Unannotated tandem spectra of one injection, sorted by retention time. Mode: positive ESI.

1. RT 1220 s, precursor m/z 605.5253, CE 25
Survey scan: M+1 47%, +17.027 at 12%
strong (>30%): 605.5249
medium (5-30%): 255.2323 257.1565 316.9015 400.0257 496.0670 543.7891 562.0786 565.1110

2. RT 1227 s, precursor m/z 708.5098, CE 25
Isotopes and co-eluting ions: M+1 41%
strong (>30%): 607.3897 663.4513
medium (5-30%): 495.2653 551.3267 664.4556 708.5098
weak (<5%): 110.1485 164.2035 507.9738 608.3975 631.9849

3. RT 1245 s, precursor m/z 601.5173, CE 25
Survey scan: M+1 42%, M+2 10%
strong (>30%): 601.5180
weak (<5%): 109.1006 223.8589 308.3082 429.8542 560.2151 566.1870 581.4254

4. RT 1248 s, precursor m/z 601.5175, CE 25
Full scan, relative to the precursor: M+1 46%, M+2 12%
strong (>30%): 601.5181
medium (5-30%): 208.8754
weak (<5%): 102.0575 121.1514 239.1296 277.1729 334.8463 433.9464

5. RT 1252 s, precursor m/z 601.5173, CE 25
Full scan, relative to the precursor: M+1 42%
strong (>30%): 601.5187
medium (5-30%): 100.1022 166.0688 244.1231 327.1446 370.7657 374.3997 386.8265

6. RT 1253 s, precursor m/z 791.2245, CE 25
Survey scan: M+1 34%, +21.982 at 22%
strong (>30%): 121.0278 791.2244
medium (5-30%): 140.8441 146.9373 213.0542 260.2120 269.9274 290.7175 537.9703 568.1495 612.1414 631.1298 659.0750 789.2050

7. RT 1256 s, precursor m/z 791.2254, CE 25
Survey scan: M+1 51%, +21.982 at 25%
strong (>30%): 121.0279 791.2249
medium (5-30%): 183.1547 213.0527 526.5939 691.3949 700.4935 789.2112

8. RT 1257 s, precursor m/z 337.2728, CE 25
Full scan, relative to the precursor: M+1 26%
strong (>30%): 337.2738
medium (5-30%): 213.7632 225.8154 293.8622

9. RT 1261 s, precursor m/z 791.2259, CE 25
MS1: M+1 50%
strong (>30%): 121.0277 213.0546 791.2236
medium (5-30%): 147.9616 387.3253 645.1815 704.8743 746.0640 789.2130

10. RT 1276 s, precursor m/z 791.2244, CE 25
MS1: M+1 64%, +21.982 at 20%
strong (>30%): 121.0278 213.0533 791.2239
medium (5-30%): 269.1379 292.0529 409.1065 442.0975 458.8852 535.5355 575.2059 638.2001 672.0322 697.1818 789.2089

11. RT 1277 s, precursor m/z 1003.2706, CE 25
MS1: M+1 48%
strong (>30%): 409.1059 985.2564
medium (5-30%): 115.1169 138.0384 183.1212 333.2862 333.3157 373.7736 456.4466 549.3102 633.7328 792.3423

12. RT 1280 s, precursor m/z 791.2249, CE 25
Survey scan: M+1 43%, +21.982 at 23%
strong (>30%): 121.0279 213.0536 791.2279
medium (5-30%): 275.1063 366.7846 404.9431 523.0765 680.3175 687.5455 697.1780 746.5892 789.2082

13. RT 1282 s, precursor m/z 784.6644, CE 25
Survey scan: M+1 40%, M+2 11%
strong (>30%): 124.1427 138.9795 150.9530 188.1444 250.7810 291.0805 404.1203 407.0483 432.5292 483.0835 615.4188 671.6274 762.6204 782.8507

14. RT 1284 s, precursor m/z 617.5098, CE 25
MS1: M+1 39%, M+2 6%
strong (>30%): 617.5095
weak (<5%): 142.0682 186.9828 224.7893 361.0483

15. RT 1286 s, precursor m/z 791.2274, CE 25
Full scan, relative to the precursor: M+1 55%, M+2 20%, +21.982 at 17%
strong (>30%): 121.0279 791.2260
medium (5-30%): 121.9729 125.0712 206.0845 213.0541 379.3252 465.4278 523.7902 571.3018 697.1900 709.4425 733.3908 789.2092

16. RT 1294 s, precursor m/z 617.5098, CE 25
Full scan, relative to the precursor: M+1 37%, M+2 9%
strong (>30%): 617.5098
weak (<5%): 163.9873 165.1575 295.7098 385.8668 437.2946 583.5817

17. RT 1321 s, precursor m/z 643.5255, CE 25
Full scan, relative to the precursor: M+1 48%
strong (>30%): 643.5260
weak (<5%): 105.9969 140.1034 457.4562 603.7728

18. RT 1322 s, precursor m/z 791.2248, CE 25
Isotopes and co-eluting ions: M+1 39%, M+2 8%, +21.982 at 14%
strong (>30%): 121.0277 791.2233
medium (5-30%): 138.9826 168.2204 213.0538 262.3294 406.3879 517.3872 589.6071 697.1898 738.6888 742.8502 771.5984 789.1995

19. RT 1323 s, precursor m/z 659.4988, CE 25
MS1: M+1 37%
strong (>30%): 127.9755 191.9837 216.2381 341.3171 437.3750 563.0551 594.3446 659.4933

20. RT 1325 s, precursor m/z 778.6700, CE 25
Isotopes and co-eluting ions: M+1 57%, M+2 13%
strong (>30%): 100.9425 114.0269 476.5714 487.4958 506.2528 549.6052 591.0694 592.0629 702.1223 731.8075

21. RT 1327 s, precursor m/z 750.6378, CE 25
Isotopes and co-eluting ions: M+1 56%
strong (>30%): 102.9265 107.0111 149.1308 171.0233 185.9898 244.0476 268.2006 272.7949 287.1131 294.8039 334.6707 563.3098 662.5529

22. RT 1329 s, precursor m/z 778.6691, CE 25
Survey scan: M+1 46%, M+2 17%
strong (>30%): 150.8095 175.9081 184.9700 196.8497 263.9631 277.0353 369.8869 398.7388 404.3615 460.1087 583.3162 640.7996

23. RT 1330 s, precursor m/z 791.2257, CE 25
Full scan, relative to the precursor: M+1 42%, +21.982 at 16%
strong (>30%): 121.0277 791.2242
medium (5-30%): 117.1321 145.8125 213.0529 256.7977 274.0423 395.1138 408.7406 539.7915 547.1843 619.1432 697.1866 789.2007

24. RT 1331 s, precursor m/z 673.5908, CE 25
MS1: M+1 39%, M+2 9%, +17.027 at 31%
strong (>30%): 673.5900
medium (5-30%): 102.9260 272.1119 349.1932 436.9630 442.1456 442.6517 595.3008 653.6129

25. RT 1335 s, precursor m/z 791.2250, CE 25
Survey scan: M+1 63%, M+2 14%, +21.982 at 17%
strong (>30%): 121.0278 213.0540 791.2258
medium (5-30%): 109.9166 172.8600 410.2243 506.9407 697.1948 789.2083

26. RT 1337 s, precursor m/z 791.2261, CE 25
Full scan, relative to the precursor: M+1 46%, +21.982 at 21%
strong (>30%): 121.0277 213.0535 791.2241
medium (5-30%): 159.9637 199.9085 276.9155 293.2466 348.3425 376.4525 446.4381 518.0444 697.1772 751.0143 789.2072

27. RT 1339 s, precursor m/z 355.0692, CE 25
strong (>30%): 285.0078 355.0699
medium (5-30%): 176.0940 184.8595 211.8910 242.9039 258.0232

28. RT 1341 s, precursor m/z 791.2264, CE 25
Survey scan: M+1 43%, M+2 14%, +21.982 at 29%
strong (>30%): 121.0277 791.2238
medium (5-30%): 144.9833 168.1198 183.0248 213.0538 320.0358 330.2419 485.0131 586.4827 697.1799 773.2483 789.2220 789.6201

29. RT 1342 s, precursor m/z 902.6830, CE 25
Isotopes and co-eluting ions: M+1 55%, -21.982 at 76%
strong (>30%): 902.6805
medium (5-30%): 711.5405
weak (<5%): 128.0066 189.0201 215.1346 233.9171 281.1731 302.9112 374.3662 540.4676 582.5430 676.2905 712.4109 724.4902

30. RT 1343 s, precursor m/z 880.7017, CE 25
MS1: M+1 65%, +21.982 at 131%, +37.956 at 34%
strong (>30%): 161.7951 254.1321 264.0133 409.7270 517.9863 535.7871 603.8388 682.0161 700.5493

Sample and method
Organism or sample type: Hevea spruceana
Instrument: Thermo LTQ XL
This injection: method: positive mode, reversed phase C18; material: latex; chromatography: Reversed phase; CERI L-column3 C18 Metal-Free column (100 x 2mm, 2µm); species: H. spruceana; sample source: Latex
Study: Comprehensive lipidomic analysis of six Hevea species and varieties related to latex biosynthesis
